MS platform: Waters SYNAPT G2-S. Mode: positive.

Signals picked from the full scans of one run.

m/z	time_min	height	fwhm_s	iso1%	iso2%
194.954	2.96	5.3e2	14	-	-
121.019	2.96	5.0e2	29	-	-
222.961	2.96	3.8e2	12	-	-
167.107	2.99	3.2e3	7	-	-
151.076	2.99	3.0e3	4	-	-
349.089	2.99	2.7e3	4	-	-
102.013	2.99	2.5e3	17	-	-
109.065	2.99	1.5e3	8	-	-
207.100	2.99	1.5e3	5	-	-
330.136	2.99	1.3e3	6	-	-
206.045	2.99	6.0e2	6	-	-
166.959	2.99	5.4e2	15	-	-
138.964	2.99	4.4e2	7	-	-
207.985	2.99	4.1e2	6	-	-
287.057	2.99	3.8e2	6	-	-
130.065	3.01	8.2e3	3	10	-
172.076	3.01	5.7e3	3	-	-
247.108	3.01	4.7e3	3	-	-
346.222	3.01	4.6e3	3	-	-
130.050	3.01	3.2e3	5	-	-
269.172	3.01	2.0e3	13	-	-
116.977	3.01	1.7e3	17	-	-
241.144	3.01	1.4e3	5	-	-
251.139	3.01	1.0e3	8	-	-
401.142	3.01	1.0e3	4	-	-
297.167	3.01	1.0e3	6	-	-
395.169	3.01	8.6e2	6	-	-
225.110	3.01	5.2e2	11	-	-
233.118	3.01	5.1e2	12	-	-
221.117	3.01	4.8e2	17	-	-
403.118	3.01	4.7e2	6	-	-
192.120	3.01	3.9e2	9	-	-
253.198	3.01	3.6e2	8	-	-
240.121	3.03	8.9e3	4	-	-
200.128	3.03	8.8e3	4	-	-
264.121	3.03	4.8e3	4	-	-
412.197	3.03	4.3e3	4	-	-
266.138	3.03	3.8e3	6	-	-
125.096	3.03	2.4e3	6	-	-
612.228	3.03	2.4e3	4	-	-
191.143	3.03	1.9e3	4	-	-
295.152	3.03	1.5e3	8	-	-
149.096	3.03	1.4e3	10	-	-
325.198	3.03	1.3e3	6	-	-
407.168	3.03	1.2e3	3	-	-
308.148	3.03	1.1e3	7	-	-
139.112	3.03	8.9e2	11	-	-
137.096	3.03	6.9e2	8	-	-
195.137	3.03	6.4e2	7	-	-
316.119	3.03	6.1e2	9	-	-
104.009	3.03	4.4e2	13	-	-
385.186	3.03	3.7e2	9	-	-
447.091	3.04	3.8e3	4	21	-
269.136	3.04	1.4e3	6	-	-
393.187	3.04	7.9e2	8	-	-
248.148	3.04	7.1e2	7	-	-
181.122	3.04	6.8e2	4	-	-
173.059	3.04	4.9e2	9	-	-
232.097	3.04	4.1e2	7	-	-
251.162	3.06	4.7e3	5	-	-
209.154	3.06	1.2e3	5	-	-
256.133	3.06	9.9e2	5	-	-
123.044	3.08	7.4e3	4	-	-
419.134	3.08	5.9e3	4	19	-
662.158	3.08	5.4e3	4	-	-
308.104	3.08	4.8e3	4	-	-
107.049	3.08	3.2e3	4	-	-
133.065	3.08	2.8e3	4	-	-
237.149	3.08	2.8e3	4	-	-
219.139	3.08	1.8e3	5	-	-
479.166	3.08	1.5e3	3	-	-
708.201	3.08	8.4e2	4	-	-
347.134	3.09	8.6e3	4	-	-
853.240	3.09	8.4e3	4	-	-
464.067	3.09	5.5e3	4	-	-
391.123	3.09	5.1e3	4	-	-
670.146	3.09	3.3e3	4	-	-
244.029	3.09	2.4e3	5	-	-
321.167	3.09	9.2e2	7	-	-
246.044	3.09	8.5e2	4	-	-
144.081	3.09	7.5e2	6	-	-
188.070	3.09	6.0e2	4	-	-
232.055	3.11	3.5e3	6	-	-
204.060	3.11	3.4e3	5	10	-
149.060	3.11	2.7e3	5	-	-
248.050	3.11	2.0e3	6	-	-
276.045	3.11	1.8e3	5	-	-
308.082	3.11	8.6e2	4	-	-
245.086	3.11	5.3e2	4	-	-
221.155	3.11	3.9e2	10	-	-
313.162	3.13	3.5e3	4	-	-
290.072	3.13	3.1e3	6	-	-
413.214	3.13	2.7e3	5	29	-
181.086	3.13	2.6e3	4	-	-
289.076	3.13	1.7e3	7	-	-
315.141	3.13	1.2e3	5	-	-
246.082	3.13	1.1e3	7	-	-
121.065	3.13	9.4e2	10	-	-
304.061	3.13	8.9e2	5	-	-
409.023	3.13	8.4e2	15	-	-
310.077	3.13	8.2e2	6	-	-
667.296	3.13	6.2e2	6	-	-
203.068	3.13	5.6e2	9	-	-
455.189	3.13	5.4e2	8	-	-
113.987	3.13	4.8e2	5	-	-
266.060	3.13	3.8e2	4	-	-
273.076	3.15	6.6e3	4	-	-
225.149	3.15	6.1e2	4	-	-
307.115	3.15	4.7e2	22	-	-
255.134	3.16	9.1e3	4	-	-
192.102	3.16	8.9e3	4	-	-
237.123	3.16	5.3e3	4	-	-
279.134	3.16	3.1e3	4	-	-
150.092	3.16	1.5e3	5	-	-
302.196	3.16	1.4e3	4	-	-
276.125	3.16	1.1e3	7	-	-
226.144	3.18	6.4e3	4	-	-
151.112	3.18	1.2e3	6	-	-
513.071	3.18	9.4e2	4	-	-
194.118	3.18	4.4e2	18	-	-
133.065	3.20	9.3e3	4	-	-
365.102	3.20	8.5e3	4	24	-
147.044	3.20	6.2e3	4	-	-
339.122	3.20	5.5e3	4	-	-
255.102	3.20	5.2e3	4	14	-
859.241	3.20	4.9e3	3	-	-
285.112	3.20	4.4e3	4	-	-
347.091	3.20	4.0e3	4	23	-
861.217	3.20	3.9e3	4	-	-
503.124	3.20	3.8e3	4	24	-
401.123	3.20	3.4e3	4	-	-
263.054	3.20	3.2e3	4	-	-
165.055	3.20	2.7e3	4	-	-
875.206	3.20	2.5e3	4	-	-
219.066	3.20	2.2e3	4	-	-
425.141	3.20	2.2e3	4	-	-
443.091	3.20	2.0e3	6	27	-
337.107	3.20	1.7e3	4	-	-
471.086	3.20	1.7e3	7	-	-
397.087	3.20	1.5e3	6	-	-
381.091	3.20	1.5e3	4	-	-
484.118	3.20	1.5e3	7	36	-
503.086	3.20	1.4e3	4	-	-
473.052	3.20	1.4e3	4	-	-
369.092	3.20	1.2e3	4	-	-
105.070	3.20	1.2e3	7	-	-
201.055	3.20	9.8e2	4	-	-
137.060	3.20	9.4e2	5	-	-
281.065	3.20	9.0e2	4	-	-
472.046	3.20	8.5e2	4	-	-
173.060	3.20	8.2e2	4	-	-
161.060	3.20	8.1e2	3	-	-
563.157	3.20	7.1e2	4	-	-
145.065	3.20	4.8e2	14	-	-
205.122	3.20	4.6e2	11	-	-
109.101	3.20	4.3e2	7	-	-
377.226	3.20	3.8e2	14	-	-
269.136	3.21	2.4e3	5	-	-
259.097	3.21	1.4e3	5	-	-
463.096	3.21	1.1e3	9	-	-
517.113	3.21	1.1e3	4	-	-
165.128	3.21	8.3e2	5	-	-
211.133	3.21	7.5e2	6	-	-
238.144	3.23	8.2e3	5	-	-
240.159	3.23	2.4e3	5	15	-
110.060	3.23	1.8e3	4	-	-
262.163	3.23	1.5e3	4	-	-
119.086	3.23	8.3e2	7	-	-
109.065	3.23	4.8e2	5	-	-
156.066	3.26	6.2e3	4	-	-
163.112	3.26	4.7e3	6	13	-
191.143	3.26	2.9e3	5	-	-
121.102	3.26	2.7e3	5	-	-
357.188	3.26	2.2e3	4	-	-
135.117	3.26	1.5e3	7	-	-
173.132	3.26	1.5e3	5	-	-
209.154	3.26	1.3e3	5	-	-
425.178	3.26	9.1e2	6	-	-
131.085	3.26	5.7e2	12	-	-
194.954	3.26	5.1e2	9	-	-
123.081	3.26	4.7e2	15	-	-
106.066	3.28	2.0e3	3	-	-
166.958	3.28	8.2e2	6	-	-
138.964	3.28	4.6e2	10	-	-
275.126	3.29	3.1e3	4	-	-
235.133	3.29	2.3e3	7	15	-
217.123	3.29	1.6e3	4	-	-
189.127	3.29	1.1e3	8	-	-
207.138	3.29	1.1e3	15	-	-
252.159	3.29	4.6e2	12	-	-
412.143	3.31	8.9e3	4	23	-
507.113	3.31	4.9e3	4	30	-
248.050	3.31	4.4e3	4	-	-
396.111	3.31	2.2e3	4	-	-
266.138	3.31	2.1e3	5	-	-
325.085	3.31	1.5e3	3	-	-
279.079	3.31	1.3e3	4	-	-
149.097	3.31	1.2e3	6	-	-
331.081	3.31	9.2e2	5	-	-
306.134	3.31	6.5e2	6	-	-
233.117	3.31	4.4e2	13	-	-
371.166	3.31	3.8e2	5	-	-
249.148	3.31	3.7e2	16	-	-
255.065	3.33	5.1e3	5	20	-
256.154	3.33	4.4e3	4	-	-
459.128	3.33	4.2e3	5	-	-
349.122	3.33	2.6e3	4	-	-
181.122	3.33	1.6e3	5	20	-
1132.115	3.33	1.5e3	6	170	-
235.094	3.33	1.2e3	6	-	-
239.125	3.33	1.1e3	3	-	-
477.103	3.33	9.9e2	4	-	-
258.170	3.33	6.0e2	6	-	-
294.102	3.33	4.3e2	7	-	-
401.175	3.35	9.0e3	5	21	-
415.164	3.35	5.1e3	4	22	-
273.103	3.35	4.0e3	4	-	-
227.060	3.35	3.6e3	5	16	-
254.097	3.35	2.3e3	4	-	-
383.166	3.35	2.3e3	7	-	-
430.128	3.35	1.9e3	3	-	-
242.082	3.35	1.8e3	4	-	-
161.060	3.35	1.7e3	3	-	-
280.152	3.35	1.7e3	4	-	-
233.076	3.35	1.6e3	5	-	-
376.222	3.35	1.2e3	18	-	-
209.049	3.35	1.2e3	4	-	-
423.156	3.35	1.1e3	4	-	-
355.170	3.35	1.0e3	7	-	-
287.092	3.35	1.0e3	7	-	-
213.071	3.35	8.4e2	5	-	-
291.047	3.35	7.8e2	4	-	-
300.120	3.35	5.1e2	8	-	-
220.099	3.35	4.9e2	6	-	-
301.070	3.35	4.4e2	7	-	-
217.104	3.35	4.1e2	14	-	-
261.121	3.36	8.6e3	4	-	-
197.128	3.36	7.1e3	3	-	-
259.076	3.36	3.0e3	6	20	-
211.094	3.36	2.4e3	5	13	-
251.126	3.36	1.9e3	5	-	-
231.081	3.36	1.8e3	5	-	-
195.121	3.36	1.5e3	4	-	-
451.202	3.36	1.4e3	4	-	-
311.183	3.36	1.2e3	4	-	-
241.065	3.36	9.5e2	6	-	-
365.121	3.36	7.4e2	5	-	-
185.076	3.36	7.2e2	5	-	-
307.117	3.36	7.0e2	4	-	-
210.113	3.36	4.3e2	9	-	-
297.167	3.36	4.1e2	8	-	-
178.087	3.36	4.1e2	17	-	-
251.164	3.36	3.7e2	7	-	-
265.142	3.38	1.7e3	7	-	-
227.126	3.38	1.4e3	3	-	-
257.096	3.38	8.3e2	5	-	-
379.168	3.38	8.1e2	4	-	-
271.060	3.40	1.8e3	9	17	-
295.151	3.40	1.5e3	6	-	-
337.159	3.40	9.0e2	7	-	-
202.050	3.40	8.5e2	4	-	-
248.128	3.40	3.8e2	14	-	-
153.055	3.42	6.0e2	7	-	-
223.132	3.42	5.3e2	9	-	-
189.091	3.42	4.3e2	19	-	-
295.189	3.42	3.9e2	5	-	-
293.138	3.43	1.8e3	5	25	-
477.103	3.43	1.1e3	4	-	-
344.153	3.43	9.1e2	5	-	-
509.165	3.43	8.7e2	4	-	-
199.181	3.43	7.1e2	4	-	-
311.148	3.43	6.4e2	5	-	-
252.121	3.43	4.2e2	7	-	-
181.008	3.43	4.2e2	5	-	-
130.065	3.45	7.1e3	4	-	-
176.071	3.45	2.1e3	4	-	-
197.080	3.45	2.0e3	4	-	-
287.060	3.45	1.7e3	4	-	-
165.091	3.45	1.5e3	4	-	-
198.113	3.45	1.1e3	5	-	-
519.112	3.45	1.1e3	4	-	-
197.118	3.45	9.8e2	5	-	-
151.076	3.45	9.4e2	5	-	-
306.067	3.45	7.9e2	4	-	-
399.162	3.45	4.0e2	11	-	-
238.106	3.47	4.9e3	4	18	-
141.091	3.47	2.7e3	4	-	-
193.086	3.47	2.3e3	5	-	-
460.211	3.47	1.8e3	4	-	-
170.118	3.47	1.5e3	4	-	-
262.110	3.47	1.5e3	7	-	-
216.123	3.47	9.5e2	3	-	-
358.222	3.47	7.4e2	7	-	-
415.229	3.47	4.9e2	8	-	-
508.181	3.48	4.1e3	5	-	-
229.122	3.48	1.8e3	5	-	-
513.137	3.48	1.5e3	5	-	-
315.123	3.48	1.4e3	5	-	-
219.138	3.48	7.2e2	7	-	-
342.054	3.50	2.0e3	5	-	-
332.074	3.50	5.3e2	5	-	-
138.964	3.50	4.2e2	20	-	-
218.079	3.53	7.6e3	5	-	-
234.149	3.53	6.4e3	5	10	-
209.117	3.53	5.4e3	5	-	-
275.126	3.53	3.6e3	5	15	-
173.083	3.53	3.6e3	5	-	-
233.141	3.53	3.0e3	5	-	-
411.161	3.53	2.6e3	8	-	-
235.133	3.53	2.6e3	5	14	-
266.060	3.53	2.5e3	5	-	-
202.105	3.53	2.0e3	5	-	-
168.102	3.53	1.7e3	5	-	-
144.081	3.53	1.6e3	5	-	-
234.045	3.53	1.3e3	4	-	-
188.107	3.53	1.2e3	5	-	-
181.086	3.53	9.0e2	5	-	-
109.101	3.53	8.3e2	7	-	-
541.801	3.53	7.3e2	5	-	-
132.081	3.53	5.8e2	4	-	-
195.100	3.55	2.2e3	5	-	-
247.092	3.55	2.0e3	3	-	-
186.091	3.55	1.6e3	5	-	-
413.142	3.55	7.6e2	5	-	-
225.070	3.55	7.5e2	3	-	-
264.127	3.55	5.8e2	10	-	-
215.128	3.55	5.3e2	8	-	-
237.109	3.55	4.8e2	10	-	-
385.182	3.56	1.8e3	6	-	-
285.076	3.56	8.5e2	7	-	-
280.096	3.56	5.1e2	21	-	-
211.169	3.58	6.4e3	5	-	-
383.168	3.58	3.5e3	4	-	-
278.137	3.58	3.0e3	4	18	-
256.154	3.58	2.5e3	4	22	-
354.138	3.58	2.3e3	4	-	-
356.242	3.58	1.6e3	4	-	-
440.114	3.58	1.3e3	4	-	-
233.152	3.58	1.2e3	5	-	-
309.128	3.58	1.1e3	4	-	-
238.144	3.58	1.0e3	4	-	-
471.156	3.58	1.0e3	4	-	-
163.112	3.58	9.9e2	8	-	-
107.086	3.58	9.7e2	5	-	-
147.117	3.58	8.9e2	7	-	-
485.182	3.58	5.1e2	4	-	-
269.137	3.58	4.2e2	6	-	-
279.158	3.58	3.8e2	13	-	-
281.137	3.58	3.7e2	14	-	-
133.102	3.60	9.1e3	5	13	-
271.060	3.60	6.6e3	4	-	-
193.159	3.60	5.9e3	5	-	-
425.153	3.60	5.3e3	5	-	-
119.086	3.60	3.8e3	5	-	-
369.191	3.60	3.7e3	6	-	-
387.201	3.60	3.0e3	4	22	-
393.209	3.60	2.3e3	8	-	-
541.095	3.60	1.9e3	5	-	-
441.118	3.60	1.6e3	4	19	-
213.078	3.60	1.4e3	5	-	-
135.117	3.60	1.3e3	4	-	-
431.165	3.60	1.3e3	5	-	-
471.193	3.60	1.2e3	4	-	-
105.070	3.60	1.2e3	5	-	-
393.148	3.60	1.0e3	4	-	-
374.254	3.60	9.3e2	5	-	-
251.126	3.60	5.1e2	10	-	-
210.149	3.60	4.8e2	5	-	-
339.177	3.60	4.3e2	6	-	-
219.100	3.60	4.3e2	4	-	-
131.086	3.60	3.7e2	8	-	-
325.198	3.60	3.7e2	14	-	-
153.091	3.62	1.7e3	4	-	-
369.116	3.62	1.5e3	4	-	-
125.097	3.62	8.2e2	4	-	-
301.161	3.62	6.9e2	4	-	-
259.097	3.62	3.8e2	12	-	-
179.107	3.63	1.6e3	5	-	-
254.139	3.63	1.6e3	4	-	-
679.387	3.63	1.4e3	4	55	-
308.147	3.63	8.7e2	5	-	-
294.130	3.63	8.5e2	5	-	-
268.155	3.63	6.8e2	4	-	-
253.143	3.63	4.8e2	6	-	-
207.065	3.65	6.8e2	6	-	-
337.161	3.65	6.5e2	16	-	-
149.014	3.65	5.9e2	21	-	-
194.118	3.65	5.7e2	8	-	-
344.196	3.67	1.3e3	5	-	-
165.055	3.67	6.6e2	6	-	-
163.075	3.68	6.6e2	6	-	-
217.104	3.68	3.7e2	5	-	-
372.238	3.70	2.5e3	5	25	-
227.125	3.70	5.0e2	4	-	-
182.117	3.70	4.3e2	4	-	-
265.142	3.72	8.5e2	12	-	-
295.188	3.72	6.8e2	7	-	-
207.102	3.72	5.3e2	9	-	-
281.150	3.74	8.1e3	4	18	-
249.147	3.74	4.8e3	4	-	-
